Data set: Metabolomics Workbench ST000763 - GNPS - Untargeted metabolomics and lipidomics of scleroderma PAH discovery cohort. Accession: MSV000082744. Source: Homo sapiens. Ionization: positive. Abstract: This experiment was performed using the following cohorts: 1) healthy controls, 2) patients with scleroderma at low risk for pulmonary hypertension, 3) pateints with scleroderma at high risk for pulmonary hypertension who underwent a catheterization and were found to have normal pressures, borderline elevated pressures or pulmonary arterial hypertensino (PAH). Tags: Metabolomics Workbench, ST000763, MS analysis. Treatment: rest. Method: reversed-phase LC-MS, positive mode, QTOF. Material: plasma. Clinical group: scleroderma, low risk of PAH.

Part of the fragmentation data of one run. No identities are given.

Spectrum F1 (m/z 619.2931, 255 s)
619.295:100 589.287:15 563.227:3 361.161:2 507.165:2 559.231:1 533.213:1 473.285:1 617.317:1 117.009:1 563.255:1 575.242:1 305.092:1

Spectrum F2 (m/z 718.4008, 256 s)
718.402:100 184.073:15 100.113:14 464.342:7 617.187:2 185.076:2 185.084:2 463.313:1 55.053:1 83.089:1

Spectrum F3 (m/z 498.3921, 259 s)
399.250:100 372.971:73 100.113:43 299.163:15 199.073:15 378.277:13 463.411:12 88.111:10 385.011:8 344.946:7 481.410:6 275.257:5 481.350:4 481.277:4 463.109:4 438.026:4 403.030:4 399.301:4 125.131:4 266.123:3 445.429:3 316.911:3

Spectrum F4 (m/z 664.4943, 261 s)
100.114:100 619.302:98 88.113:69 647.436:67 604.440:47 451.231:42 565.386:42 619.278:38 565.482:28 513.365:26 619.313:25 395.153:17 611.511:14 604.415:14 540.780:14 495.265:13 184.076:12 377.249:11 88.083:8 629.510:7 629.538:7 604.330:7

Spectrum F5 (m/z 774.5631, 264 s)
774.558:100 756.554:62 184.073:19 436.309:5 437.314:4 437.448:3

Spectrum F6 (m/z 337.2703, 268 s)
254.150:100 100.111:71 236.139:60 238.153:44 84.084:38 321.317:37 153.103:35 194.089:30 216.938:25 279.100:25 309.290:24 303.308:24 193.101:24 250.153:22 236.166:21 81.069:18 166.095:18 295.128:18 153.064:17 212.145:17 59.059:16 236.100:16

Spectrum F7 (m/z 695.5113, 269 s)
695.509:100 636.434:30 512.443:23 580.538:6 146.981:1

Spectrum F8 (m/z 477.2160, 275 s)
417.160:100 335.178:52 361.097:36 279.115:25 271.206:16 223.052:14 305.034:13 215.143:10 477.219:7 243.175:4 213.164:3 159.081:3 147.117:3 193.042:3

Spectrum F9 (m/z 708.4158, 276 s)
708.407:100 88.113:28 621.311:11 88.076:3 706.147:2 565.249:1 509.183:1

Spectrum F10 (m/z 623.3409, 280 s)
511.191:100 567.254:78 510.189:52 455.128:29 566.251:18 280.117:15 223.052:15 336.180:13 454.125:13 224.055:11 337.184:11 279.114:10 272.208:9 335.178:9 281.120:8 509.184:8 273.212:7 271.204:7 225.057:6 434.156:6 453.122:6 435.159:5

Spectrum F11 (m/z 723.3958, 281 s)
622.313:100 102.129:25 621.310:18 510.190:5 566.254:4 103.132:4 509.183:3 101.111:3 100.113:3 624.320:3

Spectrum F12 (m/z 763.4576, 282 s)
143.154:100 763.454:42 703.301:11 143.118:5
